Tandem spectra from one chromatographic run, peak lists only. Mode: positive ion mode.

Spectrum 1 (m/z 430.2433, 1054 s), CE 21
|Product m/z|Relative|
|---:|---:|
|60.081|17|
|70.889|7|
|75.105|6|
|98.984|11|
|121.146|8|
|158.964|100|
|243.754|7|
|430.243|94|

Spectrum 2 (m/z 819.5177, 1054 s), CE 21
|Product m/z|Relative|
|---:|---:|
|149.031|59|
|156.175|99|
|183.964|62|
|272.122|65|
|545.831|75|
|557.364|71|
|627.655|68|
|815.074|100|

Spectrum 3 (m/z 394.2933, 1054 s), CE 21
|Product m/z|Relative|
|---:|---:|
|58.073|42|
|68.882|41|
|69.881|44|
|72.089|43|
|79.115|42|
|149.023|56|
|150.027|100|
|209.117|90|
|321.664|43|

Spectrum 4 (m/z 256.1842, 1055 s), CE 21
|Product m/z|Relative|
|---:|---:|
|88.076|1|
|125.107|1|
|194.009|4|
|256.184|100|

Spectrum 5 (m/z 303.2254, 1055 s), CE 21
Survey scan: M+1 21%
|Product m/z|Relative|
|---:|---:|
|88.112|20|
|102.128|100|
|202.090|14|
|215.102|12|

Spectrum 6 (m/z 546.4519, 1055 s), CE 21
|Product m/z|Relative|
|---:|---:|
|77.108|34|
|117.932|43|
|156.138|100|
|306.138|32|
|323.327|35|
|335.303|32|

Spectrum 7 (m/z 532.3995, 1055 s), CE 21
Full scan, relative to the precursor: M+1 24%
|Product m/z|Relative|
|---:|---:|
|119.162|22|
|142.123|100|
|142.159|26|
|233.263|22|

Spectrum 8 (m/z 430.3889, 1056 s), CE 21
|Product m/z|Relative|
|---:|---:|
|60.081|17|
|64.977|11|
|86.940|6|
|135.085|6|
|155.815|6|
|158.964|100|
|159.875|7|
|163.129|6|
|263.789|6|
|304.164|5|
|360.029|8|
|366.846|6|
|415.115|6|

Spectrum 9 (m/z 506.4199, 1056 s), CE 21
|Product m/z|Relative|
|---:|---:|
|68.977|100|
|277.788|84|
|299.339|91|
|397.124|90|

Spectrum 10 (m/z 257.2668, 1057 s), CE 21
|Product m/z|Relative|
|---:|---:|
|63.988|1|
|78.072|1|
|195.012|3|
|196.005|2|
|257.267|100|

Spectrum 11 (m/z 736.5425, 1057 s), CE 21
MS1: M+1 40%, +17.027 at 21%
|Product m/z|Relative|
|---:|---:|
|85.990|3|
|88.973|3|
|100.043|3|
|202.090|5|
|223.776|3|
|495.267|5|
|551.328|8|
|607.392|14|
|618.234|3|
|663.453|19|
|736.543|100|

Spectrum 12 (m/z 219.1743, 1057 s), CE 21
|Product m/z|Relative|
|---:|---:|
|81.024|2|
|97.075|2|
|156.990|2|
|219.174|100|

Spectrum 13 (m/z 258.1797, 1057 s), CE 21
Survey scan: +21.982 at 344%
|Product m/z|Relative|
|---:|---:|
|196.004|8|
|239.150|3|
|258.179|100|

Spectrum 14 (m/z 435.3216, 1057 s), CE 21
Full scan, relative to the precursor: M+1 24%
|Product m/z|Relative|
|---:|---:|
|60.967|91|
|101.938|100|
|124.962|95|
|238.955|88|
|308.808|97|
|341.852|100|

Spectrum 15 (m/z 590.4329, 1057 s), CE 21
|Product m/z|Relative|
|---:|---:|
|102.128|100|
|400.739|12|
|532.483|13|
|590.432|27|

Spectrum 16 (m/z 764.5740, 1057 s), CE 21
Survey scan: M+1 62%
|Product m/z|Relative|
|---:|---:|
|102.128|100|
|764.574|37|

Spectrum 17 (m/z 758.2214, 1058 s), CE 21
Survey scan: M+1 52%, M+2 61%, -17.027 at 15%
|Product m/z|Relative|
|---:|---:|
|149.045|8|
|155.105|2|
|158.985|3|
|221.084|6|
|225.043|8|
|239.095|8|
|281.051|18|
|299.062|34|
|341.018|7|
|344.978|3|
|355.070|16|
|359.029|17|
|362.664|3|
|415.036|18|
|429.090|15|
|503.107|9|
|641.541|3|
|758.222|100|

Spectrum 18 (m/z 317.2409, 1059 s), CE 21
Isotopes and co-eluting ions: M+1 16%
|Product m/z|Relative|
|---:|---:|
|60.073|7|
|66.923|7|
|99.967|7|
|102.128|100|
|109.118|8|
|133.836|7|
|162.004|8|

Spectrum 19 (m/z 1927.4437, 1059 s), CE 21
|Product m/z|Relative|
|---:|---:|
|163.329|96|
|432.881|97|
|568.769|82|
|666.872|87|
|869.361|94|
|995.702|97|
|1180.737|100|

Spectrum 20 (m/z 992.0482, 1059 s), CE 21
|Product m/z|Relative|
|---:|---:|
|130.055|21|
|145.086|20|
|203.085|100|
|274.977|20|
|399.836|24|

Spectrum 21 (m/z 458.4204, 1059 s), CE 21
|Product m/z|Relative|
|---:|---:|
|73.079|65|
|74.956|68|
|76.935|65|
|240.101|73|
|284.124|100|
|310.188|83|
|360.896|73|

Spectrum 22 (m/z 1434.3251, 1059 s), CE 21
|Product m/z|Relative|
|---:|---:|
|208.239|90|
|230.203|87|
|255.174|100|
|277.945|77|
|283.764|85|
|533.928|97|
|625.256|85|
|626.389|93|
|658.076|97|
|1177.542|98|

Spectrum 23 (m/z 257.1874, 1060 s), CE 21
|Product m/z|Relative|
|---:|---:|
|50.080|1|
|126.111|1|
|195.013|2|
|257.187|100|

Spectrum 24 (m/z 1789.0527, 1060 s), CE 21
|Product m/z|Relative|
|---:|---:|
|150.333|70|
|151.851|95|
|168.786|100|
|222.894|78|
|297.608|84|
|337.646|77|
|403.167|78|
|416.542|81|
|433.959|89|
|610.779|88|
|677.088|76|
|1167.944|95|
|1466.796|86|

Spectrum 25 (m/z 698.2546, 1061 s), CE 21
|Product m/z|Relative|
|---:|---:|
|103.873|19|
|169.102|19|
|174.176|24|
|205.821|26|
|207.768|19|
|221.084|29|
|239.095|28|
|241.294|25|
|291.231|22|
|295.103|42|
|312.300|22|
|369.121|41|
|642.509|19|
|698.252|100|

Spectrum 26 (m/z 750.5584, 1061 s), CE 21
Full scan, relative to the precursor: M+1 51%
|Product m/z|Relative|
|---:|---:|
|88.112|100|
|750.558|55|

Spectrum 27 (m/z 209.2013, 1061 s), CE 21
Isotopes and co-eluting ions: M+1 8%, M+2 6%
|Product m/z|Relative|
|---:|---:|
|149.023|5|
|167.034|1|
|209.201|100|

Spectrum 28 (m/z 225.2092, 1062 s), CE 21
|Product m/z|Relative|
|---:|---:|
|88.112|20|
|100.112|85|
|102.128|100|
|143.118|10|

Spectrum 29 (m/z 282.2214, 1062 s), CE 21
|Product m/z|Relative|
|---:|---:|
|60.021|4|
|126.157|4|
|146.972|4|
|181.829|4|
|257.719|4|
|282.222|100|

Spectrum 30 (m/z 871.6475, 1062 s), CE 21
|Product m/z|Relative|
|---:|---:|
|209.201|100|
|212.116|8|
|272.869|8|
|366.267|9|
|543.844|9|
|667.637|8|
|745.613|9|
|835.206|9|

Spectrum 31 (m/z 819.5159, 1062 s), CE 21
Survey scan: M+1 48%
|Product m/z|Relative|
|---:|---:|
|114.068|84|
|294.951|88|
|331.113|94|
|429.241|98|
|781.591|100|

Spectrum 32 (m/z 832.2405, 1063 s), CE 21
|Product m/z|Relative|
|---:|---:|
|170.190|9|
|203.085|31|
|221.085|14|
|239.094|11|
|264.791|8|
|269.153|7|
|281.050|9|
|299.062|19|
|343.845|6|
|355.069|67|
|378.934|6|
|400.985|6|
|415.036|12|
|445.793|6|
|503.106|7|
|733.960|7|
|832.238|100|

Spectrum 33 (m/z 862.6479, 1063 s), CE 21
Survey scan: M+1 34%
|Product m/z|Relative|
|---:|---:|
|138.025|14|
|138.102|16|
|200.201|100|
|353.666|14|
|862.648|26|

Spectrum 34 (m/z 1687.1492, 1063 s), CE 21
|Product m/z|Relative|
|---:|---:|
|154.665|68|
|180.042|71|
|207.743|66|
|260.804|66|
|465.807|72|
|482.451|64|
|500.722|70|
|969.331|67|
|1000.375|66|
|1005.459|75|
|1047.525|85|
|1100.657|66|
|1256.812|75|
|1441.158|100|

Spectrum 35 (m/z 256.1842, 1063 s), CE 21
|Product m/z|Relative|
|---:|---:|
|88.076|1|
|125.107|1|
|194.009|4|
|256.184|100|

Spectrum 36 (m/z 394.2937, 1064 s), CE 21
|Product m/z|Relative|
|---:|---:|
|53.048|48|
|78.974|37|
|111.034|37|
|137.880|37|
|149.023|49|
|150.027|54|
|151.028|52|
|177.813|38|
|209.118|100|
|221.986|43|
|231.271|36|
|276.113|39|
|394.295|49|

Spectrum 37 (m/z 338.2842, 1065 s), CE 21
|Product m/z|Relative|
|---:|---:|
|57.070|6|
|256.263|70|
|303.305|5|
|321.315|13|
|338.286|100|

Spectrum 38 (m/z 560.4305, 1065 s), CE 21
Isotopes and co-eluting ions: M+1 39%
|Product m/z|Relative|
|---:|---:|
|69.939|51|
|93.068|44|
|103.970|68|
|170.154|100|
|199.040|49|

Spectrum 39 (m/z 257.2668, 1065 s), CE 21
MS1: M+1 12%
|Product m/z|Relative|
|---:|---:|
|69.099|1|
|146.149|1|
|195.013|2|
|196.005|1|
|257.267|100|

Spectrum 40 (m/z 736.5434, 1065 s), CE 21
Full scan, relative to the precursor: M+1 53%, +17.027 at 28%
|Product m/z|Relative|
|---:|---:|
|224.831|3|
|322.225|3|
|495.265|3|
|551.328|8|
|607.391|12|
|663.451|9|
|736.542|100|

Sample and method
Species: Homo sapiens; human cytomegalovirus
MS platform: Thermo Orbitrap Exploris 240
Material: cultured primary fibroblast cells
Treatment: HCMV infection with vehicle (water)
Time: 72 hours post infection
Method: positive mode, reversed phase C18
Strain: primary human foreskin fibroblasts (HFF)
Sample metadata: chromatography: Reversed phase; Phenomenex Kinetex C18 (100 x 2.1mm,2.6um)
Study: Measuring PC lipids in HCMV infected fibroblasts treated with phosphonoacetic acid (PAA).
